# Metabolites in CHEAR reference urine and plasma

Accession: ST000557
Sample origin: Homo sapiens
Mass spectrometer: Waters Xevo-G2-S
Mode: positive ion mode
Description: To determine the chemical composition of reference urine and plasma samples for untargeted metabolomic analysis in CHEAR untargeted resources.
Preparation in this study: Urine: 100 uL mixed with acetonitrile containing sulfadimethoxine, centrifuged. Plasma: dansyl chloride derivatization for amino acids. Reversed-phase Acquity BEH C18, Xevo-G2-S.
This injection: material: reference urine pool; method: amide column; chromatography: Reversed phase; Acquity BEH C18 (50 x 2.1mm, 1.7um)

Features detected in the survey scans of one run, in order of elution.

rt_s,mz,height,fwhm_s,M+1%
7,824.234,8.9e2,25,-
7,482.266,7.5e2,4,-
7,414.313,7.1e2,10,-
7,504.329,4.1e2,9,-
8,305.163,8.4e2,13,-
8,604.457,8.1e2,19,-
8,548.402,8.0e2,3,-
8,736.514,7.9e2,21,-
8,418.069,5.4e2,8,-
8,498.325,5.4e2,9,-
8,441.329,5.3e2,9,-
8,854.568,4.5e2,8,-
9,426.293,1.2e3,16,-
9,658.524,9.0e2,9,-
9,767.549,8.7e2,9,-
9,692.485,6.4e2,6,-
9,576.330,5.7e2,7,-
9,440.291,5.5e2,27,-
9,812.489,4.3e2,10,-
9,940.663,3.9e2,4,-
10,537.542,1.2e3,8,-
10,554.423,1.1e3,8,-
10,503.364,9.2e2,9,-
10,349.187,6.8e2,12,-
10,474.283,6.6e2,12,-
10,368.426,5.8e2,20,-
10,703.003,5.5e2,13,-
10,655.391,5.3e2,5,-
10,714.045,4.6e2,8,-
10,457.298,4.3e2,8,-
11,546.373,1.4e3,7,-
11,635.483,1.1e3,5,-
11,716.106,7.7e2,14,-
11,811.569,6.8e2,9,-
11,562.347,5.7e2,5,-
11,614.406,5.4e2,24,-
11,768.459,4.6e2,8,-
12,811.136,1.4e3,24,-
12,427.305,9.3e2,6,-
12,416.235,8.1e2,8,-
12,516.390,7.6e2,11,-
12,693.499,5.2e2,10,-
12,459.022,5.0e2,9,-
12,688.505,4.8e2,6,-
12,756.092,4.8e2,11,-
12,825.269,4.6e2,16,-
12,940.629,3.8e2,12,-
12,478.329,3.7e2,6,-
13,299.035,1.3e3,29,-
13,482.271,1.0e3,17,-
13,476.321,1.0e3,9,-
13,570.460,9.9e2,7,-
13,813.170,9.1e2,8,-
13,592.437,5.5e2,9,-
13,698.977,4.8e2,13,-
13,672.446,4.8e2,12,-
13,538.545,4.5e2,8,-
13,485.354,4.3e2,9,-
13,173.120,3.8e2,8,-
14,502.353,1.5e3,9,-
14,636.384,1.1e3,12,-
14,768.118,9.6e2,5,-
14,755.037,7.0e2,5,-
14,980.763,5.2e2,22,-
14,302.172,3.8e2,8,-
14,470.343,3.3e2,4,-
14,867.616,3.1e2,6,-
16,524.342,1.5e3,8,-
16,480.347,1.4e3,28,-
16,189.055,1.0e3,8,-
16,498.364,7.8e2,10,-
16,353.102,6.9e2,8,-
16,591.463,6.6e2,21,-
16,488.273,5.0e2,10,-
16,758.038,4.5e2,9,-
16,593.598,3.8e2,17,-
16,482.401,3.8e2,14,-
16,811.544,3.6e2,7,-
17,810.586,8.8e2,14,-
17,771.114,7.0e2,7,-
17,823.269,6.6e2,9,-
17,702.554,5.7e2,11,-
17,773.161,5.4e2,8,-
17,672.522,5.3e2,16,-
17,689.504,3.3e2,5,-
18,502.395,1.6e3,8,-
18,409.179,1.2e3,19,-
18,103.959,1.2e3,7,-
18,297.056,1.1e3,14,-
18,768.211,9.3e2,9,70
18,537.538,8.5e2,24,-
18,503.387,8.1e2,6,-
18,304.297,7.3e2,14,-
18,141.984,7.2e2,6,-
18,246.119,7.1e2,11,-
18,459.355,6.4e2,14,-
18,869.193,4.6e2,11,-
19,813.121,1.4e3,13,-
19,698.997,1.2e3,12,32
19,757.040,9.8e2,5,-
19,680.416,9.3e2,11,-
19,730.495,6.0e2,9,-
19,767.565,5.2e2,6,-
19,472.354,5.2e2,8,-
19,372.241,4.7e2,9,-
19,526.450,4.0e2,9,-
19,827.185,3.9e2,6,-
19,772.138,3.6e2,4,-
20,555.465,1.3e3,14,-
20,432.293,1.1e3,8,-
20,355.095,7.8e2,7,-
20,195.115,7.0e2,5,-
20,283.190,7.0e2,6,-
20,480.364,5.4e2,9,-
20,342.208,4.8e2,10,-
20,680.492,3.8e2,8,-
20,400.233,3.7e2,8,-
20,149.929,3.6e2,14,-
21,659.043,1.5e3,7,-
21,525.363,9.8e2,14,-
21,546.438,9.0e2,4,-
21,184.985,8.8e2,18,-
21,759.045,7.4e2,9,-
21,724.434,7.3e2,21,-
21,604.429,6.9e2,16,-
21,158.154,6.8e2,5,-
21,592.380,6.3e2,12,-
21,141.982,6.0e2,16,-
21,768.456,5.3e2,16,-
21,399.234,5.0e2,6,-
21,556.460,4.9e2,12,-
21,386.241,4.8e2,12,-
21,702.008,4.5e2,18,-
21,441.317,4.2e2,10,-
21,614.517,3.4e2,10,-
21,567.312,3.4e2,11,-
22,139.988,1.6e3,9,-
22,703.015,7.5e2,7,-
22,701.029,6.9e2,16,-
22,780.553,5.9e2,4,-
22,636.429,5.8e2,10,-
22,444.241,5.0e2,11,-
22,717.085,4.8e2,9,-
22,530.366,4.4e2,6,-
22,1020.706,4.1e2,7,-
22,766.586,3.5e2,8,-
23,565.571,1.0e3,13,55
23,614.492,8.9e2,7,-
23,768.121,8.8e2,14,-
23,570.453,7.7e2,11,-
23,261.131,6.7e2,8,-
23,353.141,6.6e2,11,-
23,940.656,5.7e2,10,-
23,433.275,5.0e2,18,-
23,591.392,4.4e2,7,-
23,325.238,3.7e2,6,-
23,427.321,3.7e2,9,-
23,482.297,3.5e2,14,-
23,503.403,3.5e2,6,-
24,678.520,1.2e3,16,51
24,592.347,1.2e3,9,-
24,476.315,1.0e3,12,-
24,171.151,7.6e2,11,-
24,550.627,7.2e2,12,-
24,458.371,6.9e2,7,-
24,648.464,6.4e2,12,-
24,327.185,5.8e2,9,-
24,628.496,5.8e2,11,-
24,432.255,5.4e2,10,-
24,728.599,5.4e2,12,-
24,547.436,5.1e2,9,-
24,530.399,5.1e2,5,-
24,614.422,4.4e2,5,-
24,428.280,3.8e2,10,-
24,555.433,3.6e2,12,-
24,879.288,2.9e2,7,-
25,757.055,1.5e3,18,-
25,712.068,1.4e3,11,-
25,680.403,8.2e2,5,-
25,620.449,7.0e2,16,-
25,526.416,6.3e2,10,-
25,540.446,5.4e2,11,-
25,393.199,4.7e2,10,-
25,554.410,4.4e2,11,-
25,564.361,4.2e2,10,-
25,565.540,4.1e2,14,-
25,827.199,3.8e2,8,-
25,700.012,3.7e2,8,-
26,305.156,1.2e3,11,-
26,472.111,1.1e3,13,-
26,503.371,8.4e2,10,-
26,416.242,7.6e2,5,-
26,684.555,7.1e2,16,-
26,526.426,7.0e2,22,-
26,402.955,6.5e2,19,-
26,639.408,5.8e2,7,-
26,499.373,5.7e2,10,-
26,636.353,5.1e2,10,-
26,328.229,4.9e2,8,-
26,556.440,4.6e2,10,-
26,634.508,4.6e2,6,-
26,556.353,4.4e2,6,-
26,507.344,4.1e2,9,-
27,679.467,1.4e3,16,-
27,471.089,1.3e3,6,-
27,499.389,1.1e3,6,-
27,722.545,1.0e3,12,-
27,460.279,1.0e3,16,-
27,328.202,8.0e2,6,-
27,758.088,8.0e2,14,-
27,658.003,7.0e2,13,-
27,815.127,6.1e2,26,-
27,472.331,6.0e2,12,-
27,562.339,5.2e2,4,-
27,556.426,4.8e2,13,-
27,186.982,3.1e2,10,-
28,546.429,1.4e3,9,-
28,246.107,1.1e3,17,-
28,591.410,1.1e3,11,-
28,504.310,9.1e2,18,-
28,556.378,8.3e2,13,-
28,576.417,6.6e2,11,-
28,648.482,6.1e2,11,-
28,492.306,5.3e2,10,-
28,658.062,4.1e2,7,-
28,525.374,4.1e2,6,-
29,551.358,1.6e3,10,-
29,139.991,1.2e3,8,-
29,723.473,1.1e3,16,-
29,409.196,8.0e2,18,-
29,904.710,7.4e2,5,-
29,560.413,5.8e2,12,-
29,962.675,3.3e2,9,-
30,592.429,7.4e2,21,-
30,548.335,6.2e2,9,-
30,756.078,6.0e2,14,-
30,962.697,5.1e2,6,-
30,640.538,4.8e2,11,-
30,659.059,4.6e2,7,-
30,716.114,4.0e2,9,-
31,473.111,1.5e3,6,-
31,131.155,1.0e3,9,-
31,604.439,9.8e2,15,-
31,699.007,9.5e2,10,-
31,253.143,7.4e2,5,-
31,813.174,6.6e2,11,-
31,472.364,5.1e2,8,-
31,620.418,4.0e2,13,-
31,477.315,3.9e2,17,-
32,590.462,1.6e3,23,-
32,723.516,1.3e3,8,-
32,416.250,9.6e2,9,-
32,679.445,9.0e2,8,-
32,636.373,8.7e2,25,-
32,554.485,7.7e2,8,-
32,426.299,7.5e2,11,-
32,556.361,7.2e2,4,-
32,770.199,6.7e2,5,-
32,758.058,6.6e2,5,-
32,556.285,5.7e2,11,-
32,615.489,4.0e2,6,-
32,459.021,4.0e2,10,-
32,790.575,3.8e2,7,-
33,659.022,1.2e3,8,-
33,656.995,9.7e2,10,-
33,811.147,9.6e2,8,-
33,635.432,8.4e2,10,-
33,743.437,4.7e2,12,-
34,568.478,6.5e2,9,-
34,560.422,6.2e2,13,-
34,752.529,5.3e2,10,-
35,362.975,1.4e3,9,-
35,628.505,7.7e2,5,-
35,584.468,7.5e2,9,-
35,551.346,7.0e2,5,-
35,503.388,6.1e2,11,-
35,684.569,5.8e2,8,-
35,618.447,4.3e2,12,-
35,507.318,3.4e2,8,-
36,702.529,1.5e3,5,-
36,658.509,1.4e3,12,-
36,699.413,9.0e2,8,-
36,770.127,8.8e2,14,-
36,644.495,8.0e2,8,-
36,679.516,6.4e2,8,-
36,716.557,5.0e2,9,-
36,648.455,4.3e2,10,-
37,499.396,1.5e3,4,-
37,810.553,1.4e3,6,-
37,172.117,1.1e3,11,-
37,823.187,7.1e2,8,-
38,550.623,6.8e2,6,-
39,329.200,1.6e3,7,-
39,365.164,1.3e3,14,-
39,428.257,1.2e3,5,-
39,195.120,9.3e2,6,-
39,611.339,8.8e2,7,-
39,101.107,6.4e2,7,-
40,365.154,6.1e2,12,-
41,386.246,1.4e3,7,-
41,164.039,1.2e3,4,-
41,430.275,1.1e3,10,-
41,311.150,1.1e3,7,-
41,430.259,9.5e2,14,-
41,363.148,9.2e2,7,-
42,319.142,1.5e3,7,-
42,151.040,1.5e3,6,-
42,284.130,1.4e3,9,-
42,373.214,1.3e3,5,-
42,123.046,1.2e3,4,-
42,399.195,9.4e2,4,-
42,400.298,9.1e2,12,-
42,182.112,8.3e2,6,-
42,298.139,7.6e2,6,-
42,147.079,6.6e2,12,-
42,284.148,5.9e2,8,-
43,623.370,1.6e3,6,-
43,326.204,1.3e3,7,-
43,360.210,1.2e3,7,-
43,209.100,1.1e3,10,-
43,146.082,1.1e3,4,-
43,429.258,9.9e2,12,-
43,299.199,9.2e2,5,-
43,593.328,7.8e2,11,-
44,622.393,1.6e3,5,-
44,313.220,1.2e3,8,-
44,342.172,1.1e3,8,-
44,274.152,1.0e3,8,-
44,281.118,7.9e2,8,-
44,338.238,7.4e2,11,-
44,461.286,6.6e2,7,-
46,259.164,1.5e3,22,-
46,274.144,1.3e3,21,-
46,414.270,1.2e3,22,-
46,355.155,1.1e3,7,-
46,547.319,9.2e2,13,-
46,356.264,8.6e2,6,-
46,142.064,7.7e2,9,-
46,252.075,5.7e2,9,-
46,295.169,4.5e2,7,-
47,356.245,1.3e3,19,-
47,517.278,6.0e2,6,-
47,354.086,5.7e2,8,-
48,358.986,1.5e3,9,-
48,547.329,1.4e3,7,-
48,311.073,7.7e2,8,-
48,337.172,3.8e2,7,-
49,653.433,1.1e3,13,-
49,391.264,9.6e2,22,-
49,417.250,9.3e2,8,-
49,293.141,8.2e2,9,-
49,711.069,5.2e2,5,-
49,308.182,5.1e2,5,-
50,400.181,1.0e3,9,-
50,697.439,7.9e2,10,-
50,330.209,6.7e2,8,-
50,546.345,6.2e2,8,-
50,435.289,6.0e2,13,-
50,547.385,5.3e2,14,-
51,425.303,8.1e2,9,-
51,576.398,6.7e2,16,-
51,326.186,6.6e2,9,-
51,251.125,5.5e2,11,-
51,267.110,5.5e2,10,-
52,740.453,1.2e3,16,-
52,532.373,1.2e3,8,-
52,696.419,8.9e2,6,-
52,448.248,6.2e2,7,-
52,444.340,5.6e2,9,-
52,356.224,4.2e2,8,-
53,502.380,1.3e3,12,-
53,591.444,1.3e3,8,-
53,272.189,1.1e3,6,-
53,579.364,1.0e3,12,-
53,129.066,9.5e2,23,-
53,623.358,9.0e2,8,-
53,461.269,8.2e2,7,-
53,580.342,8.0e2,5,-
53,115.059,7.6e2,19,-
53,667.397,6.8e2,21,-
53,547.346,6.5e2,4,-
53,253.096,6.3e2,8,-
53,811.117,5.8e2,5,-
54,437.239,1.2e3,23,-
54,246.162,1.2e3,9,-
54,258.151,1.1e3,13,-
54,213.094,1.1e3,13,-
54,335.198,1.1e3,10,-
54,311.220,1.0e3,6,-
54,124.079,8.8e2,18,-
54,281.114,7.9e2,7,-
54,592.347,7.1e2,8,-
54,225.121,6.7e2,7,-
54,767.186,5.9e2,6,-
54,635.423,5.9e2,14,-
54,636.353,5.7e2,13,-
55,331.100,1.5e3,8,-
55,723.506,1.4e3,5,-
55,185.102,1.3e3,23,-
55,373.198,1.1e3,19,-
